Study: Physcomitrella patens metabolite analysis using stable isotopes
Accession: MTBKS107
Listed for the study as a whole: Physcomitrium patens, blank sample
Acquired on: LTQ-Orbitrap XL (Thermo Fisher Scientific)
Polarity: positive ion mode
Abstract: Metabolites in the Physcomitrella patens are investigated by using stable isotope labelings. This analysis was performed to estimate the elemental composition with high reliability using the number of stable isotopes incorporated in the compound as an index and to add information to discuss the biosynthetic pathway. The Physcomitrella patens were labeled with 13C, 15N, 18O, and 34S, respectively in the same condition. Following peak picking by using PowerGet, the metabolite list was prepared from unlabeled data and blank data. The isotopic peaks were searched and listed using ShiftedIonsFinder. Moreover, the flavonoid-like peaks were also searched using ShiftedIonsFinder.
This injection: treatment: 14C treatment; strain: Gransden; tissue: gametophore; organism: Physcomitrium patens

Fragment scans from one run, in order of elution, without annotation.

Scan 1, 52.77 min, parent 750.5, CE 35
551.3 4
607.3 31
662.6 4
663.3 100
664.5 3
665.4 10
700.7 3
701.5 2
731.6 3

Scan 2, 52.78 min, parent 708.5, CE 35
607.2 11
663.3 100

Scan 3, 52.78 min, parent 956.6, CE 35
337.2 3
559.7 3
597.5 18
615.6 100
624.8 3
741.8 3
759.3 12
776.5 3
777.4 3
938.6 5

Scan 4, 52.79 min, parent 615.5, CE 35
337.3 6
489.4 5
503.5 6
505.5 8
517.4 6
523.5 21
541.6 10
545.4 5
597.5 100
598.3 5

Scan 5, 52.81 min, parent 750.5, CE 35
587.7 3
607.2 17
663.3 100
664.2 5
665.3 9
731.5 3

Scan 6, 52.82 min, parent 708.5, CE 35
607.3 10
663.3 100

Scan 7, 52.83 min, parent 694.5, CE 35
607.3 5
663.3 100

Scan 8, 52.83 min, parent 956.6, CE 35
328.1 4
487.9 5
497.5 4
503.1 4
597.6 15
615.5 100
678.0 4
909.8 6
912.2 8
938.6 5

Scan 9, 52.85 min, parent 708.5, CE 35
607.3 10
663.3 100

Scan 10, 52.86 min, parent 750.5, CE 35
587.7 5
588.7 3
607.3 16
663.2 100
665.3 10
691.1 2
701.5 2
731.4 4
732.3 2

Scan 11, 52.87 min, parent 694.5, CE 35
607.3 5
663.3 100

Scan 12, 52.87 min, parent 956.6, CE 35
335.3 5
337.3 7
505.6 6
597.5 23
615.5 100
677.3 6
741.4 6
772.0 5
911.1 7
937.4 10

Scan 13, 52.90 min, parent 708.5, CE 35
607.3 9
663.2 100

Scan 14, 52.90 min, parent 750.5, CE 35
497.5 2
551.1 3
587.5 2
607.3 18
663.3 100
664.3 3
665.3 6
700.5 2
731.5 4
732.4 2

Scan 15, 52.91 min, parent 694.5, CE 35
607.3 4
663.3 100

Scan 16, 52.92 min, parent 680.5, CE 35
339.3 21
592.7 14
613.2 11
617.4 13
631.1 19
644.6 11
649.2 38
661.8 25
662.5 42
663.4 100

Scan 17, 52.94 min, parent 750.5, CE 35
587.3 6
588.5 3
607.3 26
662.6 6
663.3 100
664.6 3
665.4 13
731.2 6
731.9 3

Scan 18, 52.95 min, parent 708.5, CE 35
607.3 10
663.3 100

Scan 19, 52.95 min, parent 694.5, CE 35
607.3 4
663.3 100

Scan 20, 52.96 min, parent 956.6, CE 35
337.3 10
523.7 3
597.6 13
615.5 100
677.5 5
758.9 5
898.0 6
937.5 3
939.8 5
956.3 3

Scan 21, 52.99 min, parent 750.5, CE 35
588.8 3
607.3 19
663.3 100
664.4 2
665.4 9
731.4 4
732.4 3

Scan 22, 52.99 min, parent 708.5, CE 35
607.4 10
663.3 100

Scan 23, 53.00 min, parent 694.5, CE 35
607.3 4
663.3 100

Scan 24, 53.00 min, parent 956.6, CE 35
329.1 4
337.3 19
597.7 13
615.4 100
659.6 4
675.6 6
677.4 5
759.4 9
856.8 5
938.5 6

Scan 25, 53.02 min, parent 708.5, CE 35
607.3 10
608.4 3
663.2 100
664.3 26

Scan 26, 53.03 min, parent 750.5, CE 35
607.3 14
649.3 2
663.2 100
664.3 2
665.4 10
666.3 2
731.5 4
732.6 6

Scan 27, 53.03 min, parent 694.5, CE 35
607.3 4
663.3 100

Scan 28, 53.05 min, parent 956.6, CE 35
335.3 8
337.3 9
597.3 16
615.5 100
659.8 6
677.4 5
791.5 6
924.3 5
937.5 9
938.7 5

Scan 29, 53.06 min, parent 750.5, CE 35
607.2 13
608.4 4
663.3 84
664.3 100
665.3 53
666.3 6
730.4 2
731.4 8
732.4 4
733.3 3

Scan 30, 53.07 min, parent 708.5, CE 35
607.3 11
663.3 100

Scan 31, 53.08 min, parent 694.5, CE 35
607.2 4
663.3 100

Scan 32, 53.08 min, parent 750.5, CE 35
551.3 3
589.4 3
607.3 18
608.3 10
647.3 4
663.3 100
664.3 69
687.3 3
702.5 3
733.5 5

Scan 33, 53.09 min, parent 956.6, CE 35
337.5 19
597.5 21
615.5 100
674.5 8
677.6 9
687.8 6
759.2 20
858.1 7
896.8 7
956.5 8

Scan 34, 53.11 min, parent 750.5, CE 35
607.3 11
608.3 5
649.2 3
663.3 86
664.3 100
665.3 50
666.4 10
730.4 3
731.3 4
732.3 4

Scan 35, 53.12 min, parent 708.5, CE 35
607.3 11
663.3 100

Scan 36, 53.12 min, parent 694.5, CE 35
607.2 5
663.3 100

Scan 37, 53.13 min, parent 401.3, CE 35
145.1 50
146.2 31
187.2 57
188.2 100
189.2 59
224.2 44
280.3 51
344.5 37
345.4 48
385.5 100

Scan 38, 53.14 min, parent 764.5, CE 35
569.3 56
663.3 58
664.4 55
705.0 68
715.3 22
718.6 33
727.3 33
728.4 37
745.6 100
746.5 46

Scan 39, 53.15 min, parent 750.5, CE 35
587.5 4
607.3 14
608.3 4
663.4 100
664.3 90
665.3 53
666.3 12
731.4 5
732.3 3
733.4 3

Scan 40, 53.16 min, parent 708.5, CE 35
607.4 11
663.3 100

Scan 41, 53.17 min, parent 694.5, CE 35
607.3 4
663.3 100

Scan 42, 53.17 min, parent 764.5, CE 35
473.1 26
569.3 100
663.4 84
664.4 24
705.0 51
706.3 41
714.6 29
715.3 36
746.3 46
747.3 45

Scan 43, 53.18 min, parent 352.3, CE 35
299.3 2
317.3 6
335.2 100

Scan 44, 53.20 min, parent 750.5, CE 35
606.7 4
607.4 12
608.4 5
662.6 4
663.3 76
664.3 100
665.3 61
666.5 9
731.3 5
732.6 6

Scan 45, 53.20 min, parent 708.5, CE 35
607.3 12
663.3 100

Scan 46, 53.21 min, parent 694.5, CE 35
607.4 4
663.3 100

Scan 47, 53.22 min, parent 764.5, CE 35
259.3 13
550.5 18
569.4 36
623.6 14
663.4 100
664.5 33
705.1 34
729.2 22
745.4 27
746.3 45

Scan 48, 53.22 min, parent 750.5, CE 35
509.6 3
551.3 3
607.2 16
608.2 18
663.3 100
664.4 69
701.3 7
705.0 4
715.6 5
733.4 4

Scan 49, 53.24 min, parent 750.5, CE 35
588.5 3
607.3 12
608.2 4
663.3 76
664.3 100
665.3 64
666.4 11
730.6 3
731.7 5
732.6 6

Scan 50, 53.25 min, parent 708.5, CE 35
607.2 10
663.3 100

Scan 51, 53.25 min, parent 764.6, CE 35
307.4 26
569.5 76
663.5 99
664.5 60
705.0 100
715.3 33
727.5 32
729.2 27
745.0 41
746.4 72

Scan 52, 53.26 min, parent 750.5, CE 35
588.1 5
589.6 6
607.2 17
608.2 27
663.3 100
664.3 83
687.2 4
688.5 4
719.5 5
733.5 7

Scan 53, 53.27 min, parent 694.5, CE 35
607.4 4
663.3 100

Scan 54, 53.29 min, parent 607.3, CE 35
547.3 100
548.3 37
549.4 7
575.3 5
576.3 2
579.4 5
580.4 4
581.5 2

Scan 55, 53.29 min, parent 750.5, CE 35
587.4 4
606.6 3
607.4 27
662.8 17
663.4 100
664.5 5
665.2 18
666.3 4
687.0 3
731.6 5

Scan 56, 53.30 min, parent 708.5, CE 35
607.3 10
663.3 100

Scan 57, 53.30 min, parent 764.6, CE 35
548.4 36
549.7 51
550.5 36
569.4 47
663.2 100
704.4 88
705.3 58
714.8 52
745.6 70
746.3 35

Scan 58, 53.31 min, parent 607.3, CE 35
547.4 100
548.3 76
549.3 12
575.4 6
576.3 4
579.4 4
580.3 5
581.3 3

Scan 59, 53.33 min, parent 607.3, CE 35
547.3 100
548.3 40
549.4 8
575.3 6
576.3 2
579.3 4

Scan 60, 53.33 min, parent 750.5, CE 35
587.3 5
588.6 4
607.3 18
649.3 2
663.3 100
664.3 6
665.4 21
731.0 2
732.1 6

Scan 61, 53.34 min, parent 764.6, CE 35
548.5 14
549.2 14
569.4 25
663.2 100
664.2 25
665.0 22
701.3 22
705.1 55
745.7 24
746.6 43

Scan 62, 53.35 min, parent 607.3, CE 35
547.3 100
548.3 73
549.3 12
575.3 5
576.4 4
579.4 4
580.4 4

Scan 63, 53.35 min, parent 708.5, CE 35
607.3 11
663.3 100

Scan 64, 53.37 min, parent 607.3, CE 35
547.3 100
548.3 37
549.3 5
575.4 5
579.4 3

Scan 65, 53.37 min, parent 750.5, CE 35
607.3 25
645.5 3
649.5 6
662.7 19
663.4 100
664.6 8
665.4 15
666.4 7
691.4 3
731.5 4

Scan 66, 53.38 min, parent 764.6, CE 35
569.4 23
663.4 96
701.5 30
704.5 32
705.2 100
714.6 29
718.7 25
729.1 28
745.4 24
746.6 36

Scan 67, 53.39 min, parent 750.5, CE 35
607.4 17
608.5 12
647.6 4
662.7 31
663.5 93
664.3 100
669.6 8
692.7 5
701.7 6
733.4 10

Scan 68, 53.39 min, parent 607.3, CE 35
547.3 71
548.4 100
549.5 14
575.3 4
576.3 6
580.3 4

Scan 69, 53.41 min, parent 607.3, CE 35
547.3 100
548.4 37
549.4 6
575.3 5
576.4 2
579.3 3

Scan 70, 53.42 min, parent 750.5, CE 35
587.3 4
607.4 15
649.4 4
663.3 100
664.2 3
665.2 13
691.6 4
701.5 3
731.6 4
732.4 3

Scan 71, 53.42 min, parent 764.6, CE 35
550.1 33
569.2 38
655.3 25
663.3 93
701.4 41
704.2 54
705.1 100
714.9 25
728.6 29
746.3 27

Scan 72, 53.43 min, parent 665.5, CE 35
339.4 11
361.3 12
552.2 10
553.4 17
555.4 13
573.5 47
591.5 12
608.4 28
609.3 44
647.5 100

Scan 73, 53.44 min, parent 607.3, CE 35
547.3 100
548.3 68
549.4 8
575.3 6
576.3 4
579.4 3
580.3 2

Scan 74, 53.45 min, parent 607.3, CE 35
547.4 100
548.3 36
549.3 5
575.3 6
576.4 2
579.3 3

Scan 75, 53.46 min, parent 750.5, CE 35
607.3 20
649.2 3
663.3 100
664.4 4
665.3 15
666.4 4
687.7 4
713.3 3
731.4 5
732.3 7

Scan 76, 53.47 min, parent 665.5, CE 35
269.3 8
361.4 9
363.3 9
553.3 18
555.4 15
573.5 47
591.4 11
608.5 22
609.4 40
647.4 100

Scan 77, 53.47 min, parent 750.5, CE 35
607.4 24
608.3 14
609.6 6
647.7 6
662.7 21
663.4 100
664.4 79
687.5 6
715.6 6
732.4 9

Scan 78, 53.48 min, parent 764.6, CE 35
537.6 24
569.5 61
663.3 70
666.0 22
701.7 21
705.1 100
719.4 26
728.9 48
745.4 77
746.2 50

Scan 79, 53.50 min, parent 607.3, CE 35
547.4 100
548.3 35
549.3 5
575.2 5
576.3 2
579.3 3

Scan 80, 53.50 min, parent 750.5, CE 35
587.2 3
588.6 4
607.3 13
661.4 3
663.3 100
665.3 5
666.4 5
700.5 5
731.4 6
732.5 6

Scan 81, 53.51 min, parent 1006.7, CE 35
361.6 27
471.1 37
523.2 41
595.6 51
665.5 92
773.6 45
836.6 47
841.7 26
946.7 71
988.5 100

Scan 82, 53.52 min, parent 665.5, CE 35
339.3 15
361.3 15
553.3 24
555.4 20
573.5 60
591.5 13
608.4 26
609.3 48
646.8 18
647.5 100

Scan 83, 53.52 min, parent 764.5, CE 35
569.6 29
663.3 67
701.3 59
703.9 34
705.2 92
714.4 54
715.5 37
728.2 45
745.5 100
746.4 74

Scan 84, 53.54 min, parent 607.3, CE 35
473.3 2
547.3 100
548.3 33
549.4 5
551.3 2
575.3 5
576.3 2
579.3 3

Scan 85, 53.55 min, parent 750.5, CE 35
550.9 4
587.4 4
607.2 25
663.4 100
664.6 4
666.4 6
701.5 5
704.5 4
731.6 5
732.6 3

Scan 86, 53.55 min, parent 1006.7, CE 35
361.2 89
665.6 100
683.6 31
853.4 55
886.8 35
907.8 28
917.6 40
925.3 33
952.8 32
956.3 29

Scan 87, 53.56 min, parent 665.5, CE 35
287.3 14
359.4 9
361.3 12
553.3 17
555.4 18
573.4 46
591.6 13
608.1 12
609.3 51
647.5 100

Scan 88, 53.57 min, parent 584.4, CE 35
221.2 13
325.2 8
352.4 24
426.4 7
438.2 15
491.4 36
492.3 100
504.3 59
565.6 14
566.4 47

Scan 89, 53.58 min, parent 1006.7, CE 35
361.3 49
363.3 4
523.3 6
555.5 6
573.5 7
647.5 17
664.8 9
665.4 100
809.1 18
827.3 5

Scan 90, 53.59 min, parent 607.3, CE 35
547.3 100
548.3 28
551.3 3
575.4 6
579.3 3

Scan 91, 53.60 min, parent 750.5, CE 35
587.4 5
588.6 6
607.2 30
608.3 4
663.4 100
701.4 9
714.6 5
731.4 7
732.5 4
733.5 3

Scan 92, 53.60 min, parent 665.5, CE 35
339.4 12
361.2 10
552.3 10
553.3 23
555.5 16
573.5 52
591.6 10
608.2 22
609.3 56
647.4 100

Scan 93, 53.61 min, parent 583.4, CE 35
221.2 13
287.4 3
364.4 4
377.3 3
425.3 6
445.3 3
477.2 3
491.5 100
547.5 5
565.3 30

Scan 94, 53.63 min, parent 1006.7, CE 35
361.3 48
363.4 6
523.2 4
555.4 5
573.6 9
647.5 14
665.5 100
666.3 2
809.4 17
827.1 6

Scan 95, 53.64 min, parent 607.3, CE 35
547.3 100
548.3 30
551.3 2
575.3 5
579.4 3

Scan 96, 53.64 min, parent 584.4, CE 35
221.1 14
352.2 28
438.2 13
446.4 7
491.4 43
492.4 100
504.4 66
565.6 16
566.4 58
567.3 12

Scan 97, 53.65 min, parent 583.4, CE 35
221.3 9
261.2 3
377.3 4
399.4 3
425.4 4
445.3 4
477.6 4
491.4 100
547.5 5
565.4 37

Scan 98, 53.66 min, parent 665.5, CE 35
339.5 17
361.3 15
363.4 12
553.3 33
555.4 22
573.5 56
591.5 11
608.6 37
609.3 72
647.5 100

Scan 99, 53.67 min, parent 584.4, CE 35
221.2 19
325.3 10
352.3 20
438.2 19
491.3 100
492.3 34
504.4 63
565.4 39
566.3 38
567.4 8

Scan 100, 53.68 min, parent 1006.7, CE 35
361.3 87
375.3 50
665.5 91
685.7 45
699.3 51
827.0 54
861.8 70
885.5 100
902.7 96
946.7 58
